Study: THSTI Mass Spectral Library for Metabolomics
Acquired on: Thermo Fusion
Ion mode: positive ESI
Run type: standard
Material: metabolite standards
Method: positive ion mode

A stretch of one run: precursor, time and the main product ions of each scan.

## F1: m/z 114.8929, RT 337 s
69.070|29;72.081|100;79.054|69;96.081|56

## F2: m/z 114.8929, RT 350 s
69.070|31;72.081|100;79.054|92;96.080|39

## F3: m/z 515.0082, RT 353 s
104.992|99;128.953|10;186.995|80;268.998|100

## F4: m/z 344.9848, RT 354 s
98.919|5;104.992|100;128.953|5;144.927|9;242.108|3;262.981|68

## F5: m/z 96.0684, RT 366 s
68.049|27;76.083|9;81.044|28;96.068|100

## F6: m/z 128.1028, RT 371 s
87.044|100;96.064|4;97.067|4;97.071|5;98.075|8;110.079|4;111.083|11;128.103|9

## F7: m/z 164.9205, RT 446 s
54.015|5;62.068|5;65.029|4;82.998|9;101.008|32;119.019|100;124.024|11;135.880|5;137.029|24;142.035|37;160.045|8

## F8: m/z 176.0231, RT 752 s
69.879|5;106.120|6;107.094|6;116.985|11;118.086|100;135.983|6

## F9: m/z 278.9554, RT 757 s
85.941|6;114.892|6;122.906|6;131.942|6;149.023|100;152.098|7;196.917|6;236.192|6

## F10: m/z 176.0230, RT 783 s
52.982|5;60.034|6;63.912|5;96.094|6;98.975|11;118.086|100
